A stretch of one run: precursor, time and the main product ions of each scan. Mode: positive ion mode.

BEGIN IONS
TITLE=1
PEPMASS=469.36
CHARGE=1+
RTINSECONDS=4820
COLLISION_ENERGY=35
461.42 10
453.39 17
452.47 100
440.35 18
438.32 30
433.83 16
426.40 25
425.57 10
423.98 12
412.10 10
411.31 19
384.07 28
382.26 11
381.46 15
364.17 20
361.34 12
354.18 43
347.88 21
347.14 10
328.42 13
321.02 15
314.17 19
312.30 12
278.70 29
277.09 14
236.15 24
235.17 94
170.83 12
END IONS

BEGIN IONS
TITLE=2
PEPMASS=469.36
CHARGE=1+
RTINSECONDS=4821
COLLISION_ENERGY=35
461.40 10
452.40 100
441.46 11
435.28 14
434.40 27
425.87 20
416.71 11
415.44 11
412.09 11
398.86 20
386.47 12
367.13 18
358.43 12
340.50 11
328.39 21
322.99 16
301.43 17
293.33 11
287.18 11
259.94 23
252.85 11
251.27 13
236.10 44
235.27 26
206.87 13
191.09 15
164.09 25
162.12 22
END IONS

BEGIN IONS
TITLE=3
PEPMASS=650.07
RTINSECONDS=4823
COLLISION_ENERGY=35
631.49 100
617.36 23
614.07 44
605.29 40
591.80 35
590.50 17
542.39 18
535.30 24
523.44 12
517.46 16
500.50 10
489.09 15
487.27 62
485.32 26
475.86 14
475.23 11
471.17 14
465.12 15
443.43 11
433.41 13
408.10 17
403.08 12
381.06 18
353.29 16
349.36 25
271.13 33
201.32 21
189.10 12
END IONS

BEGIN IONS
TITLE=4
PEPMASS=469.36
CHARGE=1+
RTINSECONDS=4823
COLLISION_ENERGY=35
454.47 31
453.25 44
452.25 81
439.09 36
435.28 14
429.14 34
424.34 18
422.44 12
414.31 22
410.32 44
407.29 14
370.41 25
366.92 21
354.04 37
330.88 43
326.37 39
318.46 45
317.59 15
315.80 20
312.19 11
310.14 23
291.18 14
285.24 27
273.34 18
245.31 15
236.12 100
212.11 12
178.20 20
END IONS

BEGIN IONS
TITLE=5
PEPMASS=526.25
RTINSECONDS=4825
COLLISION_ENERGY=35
509.67 23
509.04 86
508.29 100
507.09 40
496.94 19
485.29 34
467.59 15
466.68 39
465.46 23
449.02 14
408.28 13
400.58 20
398.39 17
381.51 17
359.40 19
355.38 21
354.45 49
340.32 18
338.26 30
327.23 44
298.44 17
263.16 17
258.26 18
255.18 15
254.02 30
236.74 15
196.10 17
186.81 50
END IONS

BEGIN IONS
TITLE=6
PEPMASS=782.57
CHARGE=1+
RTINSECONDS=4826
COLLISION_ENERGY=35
765.23 38
764.16 100
754.57 24
736.12 31
708.24 26
652.10 17
634.17 17
620.52 25
552.65 26
520.43 69
502.64 99
468.73 21
453.03 79
446.00 36
438.26 43
434.48 18
424.56 29
408.78 28
381.03 16
366.93 18
365.12 73
335.15 16
321.12 39
308.70 16
302.88 20
276.86 65
271.25 18
233.19 22
END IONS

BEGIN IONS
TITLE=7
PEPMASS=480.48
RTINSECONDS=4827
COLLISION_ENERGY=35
463.12 39
462.26 100
449.16 16
444.36 10
437.39 21
436.24 14
423.50 10
422.78 36
420.48 12
419.67 35
392.56 20
389.59 24
381.42 12
368.40 11
366.08 17
364.69 15
363.88 20
354.00 10
351.23 13
338.46 88
333.32 29
328.41 17
323.15 32
296.48 10
279.80 10
249.07 15
229.82 24
153.19 10
END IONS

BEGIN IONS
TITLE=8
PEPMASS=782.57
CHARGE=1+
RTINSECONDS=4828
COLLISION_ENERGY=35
764.49 97
753.34 17
734.29 19
711.49 16
695.99 32
674.18 14
625.78 27
568.34 26
520.36 100
502.88 79
502.20 81
453.14 14
445.26 28
442.15 14
435.38 32
424.74 34
365.01 74
364.02 37
358.10 12
340.96 19
332.55 49
314.16 17
289.49 19
288.31 15
276.67 32
272.22 17
263.78 16
245.28 14
END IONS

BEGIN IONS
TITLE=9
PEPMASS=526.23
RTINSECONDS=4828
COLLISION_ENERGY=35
509.34 27
508.31 100
507.42 40
480.09 14
470.22 14
468.62 11
466.27 39
463.05 15
459.22 10
441.36 38
436.17 10
427.05 10
399.15 14
396.14 12
395.16 12
368.45 19
356.34 20
352.04 20
329.32 11
316.11 24
267.96 10
265.49 12
258.81 11
226.19 17
197.79 13
177.08 13
153.09 12
151.05 14
END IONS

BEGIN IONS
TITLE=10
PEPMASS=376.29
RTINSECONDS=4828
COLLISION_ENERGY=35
360.42 14
359.30 39
358.26 100
357.38 18
348.33 11
330.85 6
329.84 23
322.32 8
320.02 46
318.23 19
316.35 8
314.87 22
313.51 7
312.42 7
299.23 7
288.19 5
280.08 6
278.27 8
277.18 11
263.22 10
253.25 5
201.02 12
178.14 24
167.11 10
159.21 6
157.20 12
150.91 7
111.02 11
END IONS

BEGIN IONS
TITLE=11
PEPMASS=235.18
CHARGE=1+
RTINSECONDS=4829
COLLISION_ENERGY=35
219.19 9
191.14 4
177.03 3
167.02 6
165.96 3
125.08 49
123.99 100
123.00 73
106.98 18
105.95 34
105.00 28
END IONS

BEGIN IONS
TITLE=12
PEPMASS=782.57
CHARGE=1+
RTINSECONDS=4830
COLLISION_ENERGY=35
764.20 65
754.69 50
746.74 81
715.61 100
649.97 36
645.95 94
635.86 41
632.29 37
606.14 28
599.37 77
540.15 27
520.45 84
502.40 34
493.50 26
464.24 37
452.65 55
443.54 34
409.09 40
407.29 39
385.32 39
381.63 26
367.32 44
362.29 82
323.14 58
316.84 75
299.15 30
249.17 34
225.19 37
END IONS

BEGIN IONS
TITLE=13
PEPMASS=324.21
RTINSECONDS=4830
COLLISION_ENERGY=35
268.15 100
212.07 3
END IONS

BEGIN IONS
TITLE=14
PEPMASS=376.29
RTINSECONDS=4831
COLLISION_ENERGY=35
359.09 24
358.19 100
348.94 8
347.49 5
341.33 44
340.12 12
335.06 15
332.06 9
331.29 8
327.27 11
320.18 50
319.50 20
313.33 30
310.96 9
284.45 9
273.27 6
264.10 19
259.34 7
251.99 6
237.17 10
236.20 11
215.33 8
208.05 8
202.88 7
192.10 5
177.12 7
149.21 6
138.04 8
END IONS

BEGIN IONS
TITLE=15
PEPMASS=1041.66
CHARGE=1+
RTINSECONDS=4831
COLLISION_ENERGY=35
1023.30 3
981.55 5
967.04 3
953.08 2
705.34 3
574.55 3
521.34 100
503.49 25
END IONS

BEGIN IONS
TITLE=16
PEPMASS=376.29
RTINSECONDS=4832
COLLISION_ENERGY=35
359.25 26
358.29 56
357.66 22
341.17 16
335.31 13
334.42 18
332.46 12
327.24 49
323.38 7
320.18 100
319.35 64
316.09 19
313.57 36
300.85 8
278.07 12
272.33 15
264.04 17
263.27 15
244.89 8
243.22 13
227.12 7
211.21 7
210.08 10
193.86 13
176.98 6
134.56 9
123.08 9
113.01 8
END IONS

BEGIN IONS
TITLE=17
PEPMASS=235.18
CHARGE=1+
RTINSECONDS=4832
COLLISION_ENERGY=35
219.13 9
209.04 4
191.18 3
177.08 2
167.01 7
166.06 3
125.09 47
124.01 100
122.97 69
107.06 15
106.00 30
104.92 22
END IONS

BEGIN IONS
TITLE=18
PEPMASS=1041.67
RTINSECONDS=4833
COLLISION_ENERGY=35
1024.04 3
1005.68 3
995.55 3
894.58 3
851.45 2
803.15 5
705.31 14
685.54 5
641.34 3
534.72 2
521.81 13
521.16 100
519.61 5
503.35 44
465.34 3
319.22 3
END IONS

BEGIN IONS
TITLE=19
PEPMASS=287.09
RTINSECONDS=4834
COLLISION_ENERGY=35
269.22 2
203.00 100
202.12 7
200.99 4
END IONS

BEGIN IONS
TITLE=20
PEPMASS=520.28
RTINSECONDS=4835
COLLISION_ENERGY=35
502.31 86
476.24 3
458.29 3
434.33 3
412.80 5
394.92 13
321.01 9
272.17 8
271.20 4
264.97 2
183.96 100
END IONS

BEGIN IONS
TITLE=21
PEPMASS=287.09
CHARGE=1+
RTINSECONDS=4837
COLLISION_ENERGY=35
268.43 2
202.96 100
201.94 5
200.97 3
END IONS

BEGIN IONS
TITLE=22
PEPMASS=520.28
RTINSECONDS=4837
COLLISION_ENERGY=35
503.23 3
502.51 64
501.87 13
484.86 8
476.35 3
458.45 3
434.21 4
412.80 15
394.91 30
353.43 2
321.23 22
320.62 4
296.57 4
272.09 18
270.84 19
265.08 4
185.26 2
184.00 100
END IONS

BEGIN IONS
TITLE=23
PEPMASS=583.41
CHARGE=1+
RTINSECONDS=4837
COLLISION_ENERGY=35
565.52 16
564.86 5
547.51 3
509.41 2
491.36 100
477.41 5
453.16 2
443.41 2
438.57 2
425.33 13
399.34 5
385.29 3
377.37 7
375.33 4
364.20 5
357.43 3
311.22 2
275.11 4
261.19 3
247.23 5
235.12 3
223.11 3
221.14 22
209.23 4
207.14 3
203.04 2
192.95 2
183.19 2
END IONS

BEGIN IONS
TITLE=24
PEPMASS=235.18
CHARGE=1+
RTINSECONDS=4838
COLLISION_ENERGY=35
123.00 100
104.96 35
END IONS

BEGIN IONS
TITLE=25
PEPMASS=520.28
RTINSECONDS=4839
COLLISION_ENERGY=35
502.60 82
501.87 28
488.45 2
485.11 3
476.08 4
458.44 5
434.09 6
433.30 4
412.85 15
410.98 2
403.60 3
394.83 73
377.67 4
336.15 2
321.09 38
272.11 20
271.09 13
264.92 7
184.92 6
184.06 100
END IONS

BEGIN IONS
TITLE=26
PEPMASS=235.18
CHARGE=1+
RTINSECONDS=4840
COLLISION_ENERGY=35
122.95 100
104.95 34
END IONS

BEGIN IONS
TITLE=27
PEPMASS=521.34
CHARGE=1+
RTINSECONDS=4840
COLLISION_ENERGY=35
503.30 64
185.01 100
184.31 7
END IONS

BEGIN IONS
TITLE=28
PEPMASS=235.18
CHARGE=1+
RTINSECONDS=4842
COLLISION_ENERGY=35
122.94 100
104.92 34
END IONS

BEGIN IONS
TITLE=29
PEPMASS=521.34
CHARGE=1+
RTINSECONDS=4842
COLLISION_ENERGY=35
503.31 62
394.94 2
184.98 100
END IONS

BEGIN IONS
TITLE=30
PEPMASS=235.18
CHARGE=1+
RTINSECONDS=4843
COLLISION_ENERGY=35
165.99 25
151.02 2
124.04 95
123.00 100
105.99 34
104.91 33
END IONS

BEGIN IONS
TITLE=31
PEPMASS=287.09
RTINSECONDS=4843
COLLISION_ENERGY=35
202.91 100
201.04 2
END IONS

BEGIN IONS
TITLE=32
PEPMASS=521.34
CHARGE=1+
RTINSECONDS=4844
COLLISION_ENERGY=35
503.32 71
185.06 100
183.99 3
END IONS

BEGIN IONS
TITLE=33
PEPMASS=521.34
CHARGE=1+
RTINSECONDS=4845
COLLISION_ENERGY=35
504.46 69
503.85 10
397.08 5
186.14 23
184.99 100
END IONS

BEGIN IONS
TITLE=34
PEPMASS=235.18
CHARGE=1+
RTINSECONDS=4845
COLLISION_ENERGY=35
166.11 30
151.04 3
123.96 99
122.99 100
106.00 36
104.97 35
END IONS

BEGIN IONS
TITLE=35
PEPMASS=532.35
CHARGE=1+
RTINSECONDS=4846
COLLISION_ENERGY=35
522.46 19
516.52 11
514.85 86
514.13 42
511.90 31
505.46 12
502.43 14
497.49 19
496.75 48
487.47 46
486.85 100
472.16 14
455.00 18
437.21 13
430.88 37
424.80 11
419.97 11
384.17 15
380.45 18
375.52 48
353.10 59
340.64 22
313.24 22
311.23 28
282.33 47
220.68 14
191.24 12
152.87 17
END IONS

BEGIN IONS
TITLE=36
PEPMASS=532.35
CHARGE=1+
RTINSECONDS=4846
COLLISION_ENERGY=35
530.60 7
522.81 7
515.35 16
514.59 49
503.37 5
497.19 100
487.57 31
486.96 81
469.82 5
468.33 8
460.73 11
441.12 9
431.23 26
412.87 7
392.12 5
375.09 5
368.86 6
353.38 11
349.26 7
345.83 5
342.27 8
326.02 5
308.06 7
293.07 8
283.43 6
282.21 40
243.11 11
233.00 6
END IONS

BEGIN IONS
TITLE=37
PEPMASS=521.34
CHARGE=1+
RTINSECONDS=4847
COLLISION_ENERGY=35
504.28 83
397.06 5
396.30 3
395.25 2
323.32 2
322.55 2
321.10 3
186.08 25
185.01 100
END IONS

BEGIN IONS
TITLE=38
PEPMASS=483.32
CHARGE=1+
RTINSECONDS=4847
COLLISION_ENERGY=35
465.36 100
185.04 36
END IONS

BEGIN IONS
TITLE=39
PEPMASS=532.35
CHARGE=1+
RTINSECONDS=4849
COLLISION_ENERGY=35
518.29 8
515.17 31
514.37 86
501.14 20
497.28 72
496.56 26
487.17 53
465.36 10
455.03 6
431.17 22
420.34 9
415.64 6
400.22 9
375.33 11
353.25 100
351.28 7
349.94 5
341.98 6
335.25 37
332.38 17
305.06 6
296.46 12
282.44 19
263.68 7
261.36 10
250.94 13
243.31 16
203.95 6
END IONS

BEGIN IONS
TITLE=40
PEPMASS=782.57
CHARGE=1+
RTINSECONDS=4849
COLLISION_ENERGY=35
765.37 76
754.52 33
752.77 22
747.22 23
741.97 19
734.46 17
725.41 28
721.58 30
709.60 16
653.47 20
651.31 100
627.50 16
621.57 17
575.73 30
563.39 27
533.21 21
527.17 16
521.05 16
503.55 17
502.70 34
497.21 16
495.46 39
468.33 18
425.55 31
419.20 17
405.25 26
403.12 36
271.26 44
END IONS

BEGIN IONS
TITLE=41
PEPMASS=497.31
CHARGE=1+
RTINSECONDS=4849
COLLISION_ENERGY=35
479.42 41
478.72 7
461.35 31
443.41 32
425.38 6
419.41 6
387.25 8
377.21 9
369.33 19
363.41 6
351.23 14
341.24 7
335.34 100
333.21 11
327.22 9
317.35 7
315.30 9
277.22 7
261.18 20
259.24 8
243.21 10
187.11 7
183.02 8
172.99 6
171.04 6
163.11 6
161.08 7
159.00 6
END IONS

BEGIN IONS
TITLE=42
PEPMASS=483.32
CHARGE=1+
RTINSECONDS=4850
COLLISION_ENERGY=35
465.42 100
185.08 42
END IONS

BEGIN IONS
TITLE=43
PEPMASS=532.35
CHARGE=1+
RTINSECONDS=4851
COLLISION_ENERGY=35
516.37 14
515.25 95
501.20 11
498.33 100
488.41 19
479.44 11
473.35 13
461.36 12
457.24 13
441.28 10
437.33 12
433.18 23
431.28 19
392.57 14
361.64 10
354.41 36
336.44 14
335.32 17
311.14 17
307.31 13
296.81 10
287.25 24
282.26 13
280.34 16
271.27 12
269.09 21
267.22 11
261.43 29
END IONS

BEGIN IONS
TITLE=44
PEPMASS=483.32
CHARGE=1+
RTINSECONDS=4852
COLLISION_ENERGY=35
465.44 100
185.05 42
END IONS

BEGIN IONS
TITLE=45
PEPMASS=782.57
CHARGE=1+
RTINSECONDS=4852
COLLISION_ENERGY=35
725.27 45
695.44 39
651.26 100
634.81 29
625.39 24
623.50 49
621.39 66
611.35 36
591.32 17
579.22 70
572.85 20
555.08 68
537.20 55
523.61 28
521.35 37
519.29 70
503.39 24
502.35 20
496.81 17
479.48 19
453.61 42
438.49 21
425.51 21
407.35 24
379.13 39
353.21 33
351.19 23
221.12 18
END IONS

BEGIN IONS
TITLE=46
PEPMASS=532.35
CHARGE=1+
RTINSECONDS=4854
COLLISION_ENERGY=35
532.72 21
516.39 12
515.26 93
498.21 100
489.19 9
487.65 17
473.50 19
459.32 24
445.07 8
444.15 8
403.37 16
389.85 22
359.38 7
357.29 9
354.19 36
353.28 23
336.37 13
335.32 15
311.32 9
307.49 8
296.25 9
281.92 12
280.48 10
267.29 8
243.17 8
175.83 8
165.08 9
164.25 8
END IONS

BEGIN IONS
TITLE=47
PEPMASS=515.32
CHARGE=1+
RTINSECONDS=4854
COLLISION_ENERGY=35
497.33 100
479.64 9
473.29 16
469.69 21
461.13 32
430.91 8
419.74 25
410.92 29
400.73 8
385.37 12
381.17 14
373.08 8
371.20 9
369.30 9
367.23 9
353.18 28
351.34 15
349.16 7
347.12 9
327.61 7
325.19 11
323.17 26
317.32 12
308.91 7
277.27 8
269.10 10
254.18 14
229.01 7
END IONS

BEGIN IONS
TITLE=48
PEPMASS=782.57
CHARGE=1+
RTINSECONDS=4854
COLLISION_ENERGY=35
765.20 91
723.40 38
693.48 12
652.66 9
651.38 100
649.27 15
633.59 11
625.01 8
612.37 17
578.35 13
569.07 8
543.10 8
521.57 11
520.57 13
518.98 29
505.09 8
484.78 10
481.41 26
418.35 8
417.19 8
415.25 18
409.22 9
406.06 8
403.32 44
379.34 13
355.32 20
311.32 12
285.47 32
END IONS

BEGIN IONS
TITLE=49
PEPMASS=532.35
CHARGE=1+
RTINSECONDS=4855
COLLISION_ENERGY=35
515.52 100
498.19 49
488.19 26
487.40 36
477.10 13
475.31 19
473.17 12
462.39 29
437.44 11
403.03 20
385.37 13
354.32 82
353.15 23
351.47 18
347.16 11
345.24 25
336.55 27
335.40 42
308.94 13
306.84 17
301.22 12
299.04 27
282.41 58
262.34 34
221.08 18
212.84 10
185.06 13
154.02 20
END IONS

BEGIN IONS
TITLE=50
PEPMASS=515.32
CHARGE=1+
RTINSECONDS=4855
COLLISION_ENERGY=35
497.26 100
483.20 10
479.23 20
461.26 26
455.31 27
454.33 10
443.23 32
427.42 14
423.38 15
419.55 12
410.75 17
397.26 35
395.03 14
385.02 23
383.19 32
381.24 28
375.35 29
353.12 10
347.41 16
335.20 10
332.19 13
325.26 13
319.26 13
313.23 11
311.18 28
253.06 12
251.32 20
152.97 15
END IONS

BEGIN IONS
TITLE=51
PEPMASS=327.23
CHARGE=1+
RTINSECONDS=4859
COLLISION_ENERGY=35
309.21 100
285.18 17
271.08 61
257.10 31
250.94 6
249.18 8
245.12 16
243.10 47
231.21 24
229.19 27
217.14 37
215.15 31
213.21 7
205.15 12
203.14 53
201.09 12
191.13 40
190.46 5
189.09 59
177.05 22
175.07 17
165.03 7
163.16 13
151.10 11
149.00 4
137.06 20
123.13 6
109.08 9
END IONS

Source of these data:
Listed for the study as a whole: Petroselinum crispum, blank sample
Instrument: LTQ-FT (Thermo Fisher Scientific)
Sample: tissue: shoot; treatment: greenhouse grown, 15N labeled; cultivar: Paramount
Study: LC-MS analysis of parsley
